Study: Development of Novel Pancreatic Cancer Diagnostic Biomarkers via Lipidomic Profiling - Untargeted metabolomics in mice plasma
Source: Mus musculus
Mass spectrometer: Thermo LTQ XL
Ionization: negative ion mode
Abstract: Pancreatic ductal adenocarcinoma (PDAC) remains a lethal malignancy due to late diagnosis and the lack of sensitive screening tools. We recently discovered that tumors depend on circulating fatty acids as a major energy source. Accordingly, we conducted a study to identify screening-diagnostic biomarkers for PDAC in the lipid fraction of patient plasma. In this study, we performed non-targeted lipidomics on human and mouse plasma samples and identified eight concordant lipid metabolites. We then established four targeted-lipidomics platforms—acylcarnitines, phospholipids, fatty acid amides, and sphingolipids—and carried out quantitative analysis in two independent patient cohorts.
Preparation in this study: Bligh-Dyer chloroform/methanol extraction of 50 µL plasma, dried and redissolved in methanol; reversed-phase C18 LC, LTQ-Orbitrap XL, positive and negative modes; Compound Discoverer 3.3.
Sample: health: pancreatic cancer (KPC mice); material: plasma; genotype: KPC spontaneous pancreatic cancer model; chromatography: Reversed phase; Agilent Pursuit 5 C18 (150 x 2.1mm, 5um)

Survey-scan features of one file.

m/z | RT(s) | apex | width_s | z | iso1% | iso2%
347.2 | 218 | 2.5e5 | 4 | - | - | -
278.1 | 218 | 1.5e5 | 5 | - | - | -
405.2 | 218 | 1.4e5 | 4 | - | - | -
270.2 | 218 | 1.0e5 | 4 | - | - | -
249.0 | 218 | 6.8e4 | 28 | - | - | -
181.0 | 218 | 6.0e4 | 30 | - | - | -
293.2 | 219 | 1.4e5 | 4 | - | - | -
613.3 | 219 | 4.4e4 | 3 | - | - | -
612.3 | 222 | 1.2e5 | 4 | - | - | -
538.3 | 222 | 8.6e4 | 4 | - | - | -
378.2 | 222 | 7.6e4 | 4 | - | - | -
269.2 | 222 | 1.3e5 | 6 | - | - | -
243.2 | 222 | 5.5e4 | 4 | - | - | -
524.3 | 224 | 1.0e5 | 3 | - | - | -
566.3 | 224 | 7.7e4 | 4 | - | - | -
250.1 | 224 | 6.3e4 | 6 | - | - | -
504.3 | 225 | 9.4e4 | 5 | - | - | -
303.2 | 225 | 7.0e4 | 3 | - | - | -
279.2 | 225 | 2.6e5 | 5 | - | - | -
476.3 | 226 | 6.6e5 | 5 | 1 | 24 | -
249.1 | 226 | 1.1e5 | 3 | - | - | -
270.2 | 226 | 9.0e4 | 3 | - | - | -
257.2 | 226 | 6.9e4 | 25 | - | - | -
405.2 | 227 | 8.8e4 | 2 | - | - | -
361.2 | 227 | 3.4e5 | 5 | 1 | 23 | -
292.1 | 227 | 2.0e5 | 5 | - | - | -
612.3 | 228 | 1.6e5 | 4 | - | - | -
588.3 | 229 | 3.6e5 | 4 | 1 | 29 | -
285.2 | 229 | 1.2e5 | 19 | - | - | -
321.2 | 229 | 1.1e5 | 3 | - | - | -
524.3 | 229 | 9.8e4 | 2 | - | - | -
313.3 | 229 | 6.4e4 | 3 | - | - | -
500.3 | 231 | 2.1e5 | 4 | - | - | -
295.2 | 231 | 3.1e5 | 5 | - | - | -
504.3 | 231 | 1.4e5 | 6 | - | - | -
250.1 | 231 | 6.6e4 | 3 | - | - | -
564.3 | 232 | 2.2e6 | 6 | 1 | 29 | 5
419.2 | 232 | 4.9e5 | 4 | 1 | 24 | -
554.3 | 232 | 1.4e5 | 6 | - | - | -
476.3 | 233 | 8.1e5 | 4 | 1 | 24 | -
284.2 | 233 | 3.9e5 | 4 | - | - | -
240.2 | 233 | 2.2e5 | 4 | - | - | -
615.3 | 234 | 1.7e5 | 4 | - | - | -
608.3 | 237 | 4.8e4 | 2 | - | - | -
333.2 | 237 | 1.3e5 | 4 | - | - | -
379.2 | 237 | 6.4e4 | 2 | - | - | -
480.3 | 237 | 6.2e4 | 4 | - | - | -
257.2 | 238 | 5.8e4 | 7 | - | - | -
363.2 | 239 | 7.5e4 | 3 | - | - | -
191.0 | 239 | 5.3e4 | 3 | - | - | -
249.0 | 239 | 5.2e4 | 3 | - | - | -
175.0 | 240 | 5.7e4 | 5 | - | - | -
295.2 | 241 | 9.5e4 | 4 | - | - | -
566.3 | 242 | 2.1e5 | 4 | - | - | -
387.3 | 243 | 1.1e5 | 3 | - | - | -
335.2 | 243 | 9.8e5 | 4 | 1 | 21 | -
540.3 | 244 | 3.7e6 | 5 | 1 | 27 | 4
480.3 | 244 | 3.3e5 | 5 | - | - | -
530.3 | 244 | 1.9e5 | 7 | - | - | -
173.0 | 244 | 1.4e5 | 11 | - | - | -
376.3 | 245 | 1.9e5 | 5 | - | - | -
377.3 | 245 | 4.6e5 | 4 | - | - | -
511.3 | 245 | 2.3e5 | 4 | - | - | -
255.2 | 245 | 1.5e5 | 5 | - | - | -
452.3 | 246 | 9.7e5 | 4 | 1 | 19 | -
254.2 | 246 | 1.3e5 | 3 | - | - | -
417.2 | 246 | 1.2e5 | 2 | - | - | -
321.2 | 246 | 1.2e5 | 2 | - | - | -
285.2 | 246 | 1.8e5 | 12 | - | - | -
299.3 | 247 | 2.3e5 | 9 | - | - | -
297.2 | 248 | 2.0e5 | 5 | - | - | -
566.3 | 250 | 5.6e5 | 5 | 1 | 26 | -
215.0 | 250 | 6.5e4 | 2 | - | - | -
478.3 | 251 | 2.5e5 | 4 | - | - | -
465.3 | 252 | 7.9e6 | 7 | 1 | 30 | 5
479.3 | 252 | 1.7e5 | 5 | - | - | -
271.2 | 253 | 5.1e5 | 4 | - | - | -
377.3 | 254 | 2.0e5 | 3 | - | - | -
533.3 | 254 | 1.8e5 | 7 | - | - | -
433.3 | 254 | 8.5e5 | 4 | 1 | 25 | -
298.2 | 254 | 7.3e5 | 4 | - | - | -
493.4 | 255 | 1.6e5 | 5 | - | - | -
479.3 | 257 | 2.5e5 | 7 | - | - | -
349.2 | 257 | 2.4e5 | 3 | - | - | -
297.2 | 258 | 1.0e5 | 2 | - | - | -
173.0 | 258 | 7.9e4 | 6 | - | - | -
447.3 | 259 | 2.4e6 | 5 | 1 | 27 | -
312.3 | 259 | 2.0e6 | 4 | 1 | 18 | -
268.2 | 259 | 9.7e5 | 5 | 1 | 17 | -
554.3 | 259 | 1.6e5 | 5 | - | - | -
493.3 | 262 | 9.8e4 | 3 | - | - | -
215.0 | 262 | 7.5e4 | 5 | - | - | -
526.3 | 262 | 8.0e4 | 3 | - | - | -
327.2 | 264 | 8.8e5 | 3 | 1 | 23 | -
191.0 | 265 | 5.4e5 | 4 | - | - | -
659.5 | 266 | 2.5e5 | 6 | 1 | 40 | -
735.6 | 266 | 1.2e5 | 4 | - | - | -
669.6 | 266 | 2.1e5 | 8 | - | - | -
745.6 | 266 | 1.4e5 | 5 | - | - | -
303.2 | 267 | 4.3e5 | 3 | - | - | -
